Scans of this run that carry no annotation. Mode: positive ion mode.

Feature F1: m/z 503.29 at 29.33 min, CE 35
    486.33	100
    371.24	5
    258.25	3
    459.37	3
    354.31	2
    389.28	2

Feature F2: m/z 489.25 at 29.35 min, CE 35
    247.14	100
    342.04	84
    324.05	47
    243.09	26
    471.34	20
    148.03	15
    296.13	13
    453.14	10
    470.67	8
    215.18	7
    225.10	3
    297.16	3
    229.15	2
    425.10	2
    468.26	2

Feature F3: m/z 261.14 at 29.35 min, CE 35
    243.08	100
    129.01	77
    147.00	32
    244.17	7
    129.99	5
    84.03	3
    197.91	2

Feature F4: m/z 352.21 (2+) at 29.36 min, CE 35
    343.84	100
    504.40	98
    503.40	48
    200.99	31
    173.01	19
    505.48	15
    201.98	13
    572.41	7
    174.03	7
    335.30	3
    459.42	2

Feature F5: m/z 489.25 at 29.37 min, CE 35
    247.13	100
    342.17	62
    324.13	45
    471.13	21
    243.03	18
    296.07	14
    147.95	13
    423.49	6
    453.22	5
    240.93	5
    358.09	4
    368.96	3
    298.07	3

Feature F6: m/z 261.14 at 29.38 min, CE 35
    243.11	100
    129.05	70
    147.02	27
    244.19	8
    129.98	6
    83.99	3

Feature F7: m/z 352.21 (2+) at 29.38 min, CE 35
    504.37	100
    343.70	93
    503.42	67
    201.01	31
    173.03	21
    344.31	19
    505.38	16
    202.06	11
    572.46	7
    174.09	6
    571.44	2
    335.13	2

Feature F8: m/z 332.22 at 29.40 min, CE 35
    227.02	100
    314.18	20
    199.15	6

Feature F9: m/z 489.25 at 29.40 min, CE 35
    247.16	100
    342.20	66
    324.14	51
    242.98	26
    471.29	24
    296.16	20
    148.07	16
    453.18	11
    470.61	5
    297.12	4
    229.30	4
    376.30	3
    358.50	3
    397.37	2
    244.07	2

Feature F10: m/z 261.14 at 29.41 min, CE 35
    243.08	100
    129.02	59
    147.08	25
    130.07	5
    244.13	5
    84.02	2

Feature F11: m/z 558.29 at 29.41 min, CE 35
    244.10	100
    357.26	9
    540.37	7
    541.31	5
    227.15	2
    315.27	2

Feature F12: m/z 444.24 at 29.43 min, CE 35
    244.07	100
    229.10	3

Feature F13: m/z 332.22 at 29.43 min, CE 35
    227.06	100
    314.24	22
    199.15	5

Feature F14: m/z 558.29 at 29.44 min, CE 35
    244.11	100
    357.22	5
    540.54	4

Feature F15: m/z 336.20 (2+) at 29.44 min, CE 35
    327.95	100
    372.22	9
    300.18	6
    485.40	4
    272.24	4
    428.41	2
    327.26	2
    244.19	2

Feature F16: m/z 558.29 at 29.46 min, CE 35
    244.11	100
    540.38	6
    357.36	6
    227.09	5
    541.26	3
    442.47	2

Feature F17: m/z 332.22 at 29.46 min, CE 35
    227.11	100
    314.28	26
    199.19	8
    166.09	2

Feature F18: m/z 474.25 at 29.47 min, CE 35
    246.10	100
    456.17	90
    342.09	80
    324.12	31
    229.15	26
    457.20	20
    439.17	13
    438.27	11
    228.37	6
    297.26	5
    295.97	4
    466.35	3
    201.17	2
    345.16	2

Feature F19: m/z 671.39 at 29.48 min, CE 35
    428.28	100
    272.26	48
    654.44	32
    300.12	29
    411.57	28
    226.14	24
    636.38	20
    629.81	18
    355.41	16
    372.29	15
    244.19	12
    354.52	11
    373.11	8
    479.26	7
    255.18	6
    588.29	6
    609.23	5
    210.33	5
    519.57	4
    238.21	3
    200.38	3
    410.28	3

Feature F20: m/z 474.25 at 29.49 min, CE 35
    456.25	100
    246.09	96
    342.21	89
    229.04	37
    324.05	33
    457.25	27
    439.24	17
    438.17	11
    450.85	5
    341.60	4
    201.11	4
    465.54	3
    309.62	3
    383.72	3
    297.14	3
    210.73	2
    410.44	2

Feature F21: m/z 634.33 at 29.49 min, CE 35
    485.32	100
    519.37	49
    244.13	39
    617.41	37
    467.33	28
    406.18	25
    260.17	24
    391.35	24
    616.40	21
    468.24	18
    357.15	16
    339.24	14
    343.29	12
    599.59	12
    278.20	11
    292.24	10
    261.17	9
    373.37	5
    598.39	4
    449.62	4
    502.30	3
    555.39	3

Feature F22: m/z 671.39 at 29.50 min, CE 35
    428.28	100
    300.20	74
    272.27	58
    355.31	48
    354.30	38
    654.40	29
    411.22	22
    372.40	21
    244.21	16
    636.40	8
    281.29	7
    283.18	7
    226.17	7
    208.20	6
    653.69	5
    255.30	5
    282.41	5
    383.20	4
    507.28	4
    655.89	3
    373.28	3
    588.52	3

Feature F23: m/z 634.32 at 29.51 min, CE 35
    485.40	100
    519.35	62
    406.33	46
    617.45	25
    244.15	24
    616.36	23
    467.39	22
    357.26	15
    260.06	15
    278.09	13
    261.21	12
    391.46	11
    468.33	11
    488.33	10
    343.27	7
    339.18	6
    450.54	6
    484.49	5
    599.34	4
    503.55	4
    212.68	4
    471.11	4

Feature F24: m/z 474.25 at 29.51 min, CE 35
    246.20	100
    342.10	84
    456.19	83
    229.13	35
    324.19	21
    457.34	16
    438.19	11
    439.13	8
    210.96	4
    296.13	4
    361.06	3
    227.90	3
    323.57	2
    183.05	2

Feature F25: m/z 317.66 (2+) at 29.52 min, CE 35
    406.24	100
    229.06	47
    308.99	35
    201.07	26
    294.59	16
    485.43	14
    300.16	7
    343.24	6
    270.66	5
    150.02	4
    391.40	3
    389.32	3
    244.12	3
    488.41	3
    295.43	2
    291.81	2
    309.76	2

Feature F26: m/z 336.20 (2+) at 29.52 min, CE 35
    327.75	100
    328.37	13
    372.22	9
    300.15	7
    485.43	4
    272.27	4
    169.99	3
    540.40	3

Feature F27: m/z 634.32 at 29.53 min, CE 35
    485.43	100
    519.43	64
    406.28	59
    467.52	36
    617.49	23
    616.22	23
    357.24	18
    261.12	17
    278.07	14
    244.16	14
    260.05	13
    484.81	12
    599.31	12
    391.51	10
    390.85	9
    374.49	7
    352.18	6
    468.51	6
    339.28	5
    201.22	5
    371.38	5
    418.46	4

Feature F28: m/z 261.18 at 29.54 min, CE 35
    243.04	100
    128.98	13
    147.08	5

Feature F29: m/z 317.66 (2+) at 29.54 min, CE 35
    406.29	100
    229.01	53
    308.97	35
    201.14	26
    294.65	14
    485.34	12
    343.32	4
    270.70	4
    295.28	4
    300.32	3
    389.28	3
    150.06	3
    260.15	2

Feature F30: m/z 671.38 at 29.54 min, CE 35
    428.29	100
    354.31	69
    654.58	49
    272.17	49
    300.16	46
    355.32	36
    336.25	21
    372.27	20
    208.19	18
    255.23	15
    243.92	14
    411.20	12
    317.34	12
    636.60	11
    653.20	9
    616.76	8
    356.38	8
    429.25	7
    596.73	7
    393.49	7
    668.18	7
    310.29	7

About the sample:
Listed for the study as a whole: food metagenome, blank sample
MS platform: LTQ-FT (Thermo Fisher Scientific)
Sample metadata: food: Cheese (Parmesan); organism: food metagenome
Project: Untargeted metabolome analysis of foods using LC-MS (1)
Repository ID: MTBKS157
